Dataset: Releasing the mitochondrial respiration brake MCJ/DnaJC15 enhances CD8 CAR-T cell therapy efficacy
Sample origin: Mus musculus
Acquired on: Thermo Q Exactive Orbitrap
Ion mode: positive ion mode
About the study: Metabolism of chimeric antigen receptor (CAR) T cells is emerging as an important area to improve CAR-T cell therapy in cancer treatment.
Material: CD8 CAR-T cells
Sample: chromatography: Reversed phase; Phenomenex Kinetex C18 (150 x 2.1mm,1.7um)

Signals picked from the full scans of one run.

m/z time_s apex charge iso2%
324.855 103 9.8e4 - -
99.014 103 8.3e4 - -
173.078 103 7.8e4 - -
189.123 103 4.7e4 - -
157.084 104 2.9e5 - -
115.964 104 1.5e5 - -
393.817 104 1.1e5 - -
394.018 104 9.6e4 - -
280.157 104 6.5e4 3 -
233.150 104 4.9e4 - -
492.271 104 4.3e4 - -
396.544 104 4.1e5 - -
243.183 104 1.0e5 - -
397.045 104 9.1e4 - -
440.238 104 7.7e5 3 -
342.131 104 4.1e5 - -
358.126 104 1.2e5 - -
386.880 104 9.1e4 - -
290.663 104 8.6e4 - -
277.126 104 4.9e4 - -
286.176 104 4.0e4 - -
712.363 104 3.6e5 - -
712.077 104 2.7e5 - -
712.507 104 2.5e5 - -
830.756 104 2.1e5 3 -
830.589 104 2.0e5 3 -
247.129 104 1.2e5 - -
712.650 104 1.2e5 - -
623.193 104 9.3e4 2 -
347.192 104 9.2e4 - -
712.793 104 8.9e4 - -
623.569 104 8.8e4 - -
623.444 104 8.4e4 - -
90.008 104 8.2e4 - -
791.911 104 6.5e4 - -
382.877 104 6.5e4 - -
717.495 104 3.7e4 - -
621.444 105 9.0e5 - -
621.319 105 8.8e5 - -
621.194 105 7.6e5 2 -
709.649 105 6.8e5 1 -
621.570 105 6.6e5 - -
827.756 105 5.8e5 1 -
710.508 105 5.7e5 - -
712.220 105 3.8e5 - -
621.069 105 3.3e5 1 13
390.618 105 2.3e5 - -
621.820 105 2.0e5 - -
390.819 105 1.8e5 - -
391.019 105 1.4e5 - -
78.882 105 1.2e5 - -
78.898 105 1.2e5 - -
679.067 105 1.1e5 - -
621.945 105 1.1e5 - -
78.866 105 9.4e4 - -
679.211 105 9.1e4 - -
792.078 105 8.1e4 - -
110.522 105 7.5e4 - -
679.353 105 7.4e4 - -
446.552 105 7.1e4 - -
830.422 105 6.5e4 - -
717.780 105 6.0e4 - -
184.618 105 5.9e4 - -
180.136 105 5.8e4 - -
681.212 105 5.1e4 - -
391.220 105 5.0e4 - -
632.326 105 4.8e4 - -
708.367 105 4.0e4 - -
708.224 105 3.8e4 - -
199.126 105 3.8e4 - -
417.549 105 7.7e5 2 -
706.084 105 3.0e5 - -
706.227 105 2.8e5 - -
706.370 105 2.1e5 - -
705.940 105 1.9e5 - -
572.270 105 1.3e5 - -
232.154 105 1.3e5 - -
823.429 105 1.2e5 3 -
706.513 105 1.1e5 - -
618.074 105 1.1e5 - -
617.823 105 1.1e5 - -
823.262 105 7.3e4 3 -
708.511 105 4.7e4 - -
420.571 105 2.1e5 - -
716.396 105 1.7e5 2 -
444.250 105 1.2e5 3 -
705.797 105 8.9e4 - -
221.577 105 5.1e4 - -
826.095 105 4.4e4 3 -
282.661 106 6.6e5 2 -
157.084 106 6.3e5 - -
284.207 106 4.2e5 1 -
398.157 106 1.9e5 - -
429.234 106 8.7e4 - -
112.520 106 8.2e4 - -
229.155 106 8.0e4 - -
382.162 106 7.5e4 - -
424.137 106 5.3e4 - -
442.147 106 5.0e4 - -
334.161 106 3.9e4 - -
316.197 106 3.8e4 - -
256.175 106 4.7e5 - -
275.110 106 3.4e5 - -
253.128 106 1.7e5 - -
384.178 106 1.7e5 - -
258.113 106 6.1e4 - -
243.084 106 5.0e4 - -
101.012 106 4.6e4 - -
468.750 106 6.0e5 - -
562.299 106 5.1e5 - -
231.170 106 4.6e5 - -
562.500 106 3.8e5 - -
468.583 106 3.6e5 3 -
562.700 106 3.1e5 - -
469.085 106 2.5e5 - -
187.094 106 1.5e5 - -
231.120 106 1.3e5 - -
562.901 106 1.2e5 - -
424.172 106 1.0e5 - -
440.204 106 1.0e5 - -
281.113 106 9.8e4 - -
669.940 106 8.4e4 - -
100.011 106 8.0e4 - -
481.226 106 7.3e4 - -
599.113 106 7.2e4 - -
702.372 106 6.9e4 2 -
748.139 106 6.6e4 - -
203.091 106 6.0e4 - -
414.152 106 4.5e4 - -
83.061 106 4.1e4 - -
158.154 106 4.0e4 - -
114.074 106 3.7e4 - -
283.175 106 9.5e5 1 -
305.157 106 6.2e5 1 -
562.099 106 2.9e5 - -
328.233 106 1.6e5 - -
598.713 106 1.3e5 - -
320.207 106 1.3e5 - -
598.913 106 1.2e5 - -
628.812 106 1.1e5 - -
410.158 106 9.5e4 - -
526.956 106 9.4e4 - -
525.252 106 9.1e4 - -
264.176 106 8.2e4 - -
229.137 106 7.6e4 - -
558.451 106 7.4e4 - -
498.289 106 6.8e4 - -
438.153 106 6.4e4 - -
74.096 106 6.2e4 - -
558.619 106 6.1e4 - -
670.341 106 6.0e4 - -
466.184 106 5.9e4 - -
748.390 106 5.0e4 - -
113.060 106 3.7e4 - -
172.133 106 3.7e4 - -
275.142 107 3.0e5 - -
319.136 107 2.1e5 - -
314.181 107 2.0e5 - -
353.222 107 1.1e5 - -
636.341 107 1.1e5 - -
598.513 107 1.0e5 - -
334.180 107 8.7e4 - -
396.142 107 7.9e4 - -
158.096 107 5.9e4 - -
227.089 107 5.9e4 - -
446.921 107 5.9e4 - -
123.041 107 4.4e4 - -
178.991 107 4.2e4 - -
327.201 107 5.5e5 - -
349.183 107 4.3e5 - -
453.235 107 2.2e5 - -
636.542 107 1.0e5 - -
569.279 107 1.0e5 - -
606.315 107 7.7e4 - -
265.155 107 7.5e4 - -
636.141 107 6.2e4 - -
370.487 107 5.9e4 - -
426.152 107 3.6e4 - -
457.181 107 3.0e5 - -
262.111 107 1.9e5 - -
358.207 107 1.5e5 - -
459.178 107 1.1e5 - -
398.194 107 1.1e5 - -
246.206 107 9.5e4 - -
368.147 107 7.4e4 - -
332.218 107 4.9e4 - -
184.604 107 4.8e4 - -
371.228 107 3.9e5 - -
393.210 107 3.6e5 - -
551.257 107 3.0e5 2 -
334.222 107 2.9e5 - -
245.186 107 1.6e5 - -
598.317 107 1.5e5 2 -
544.537 107 1.1e5 - -
135.102 107 1.1e5 - -
209.138 107 9.8e4 - -
304.212 107 9.7e4 - -
561.757 107 9.3e4 - -
90.008 107 9.1e4 - -
416.285 107 9.0e4 - -
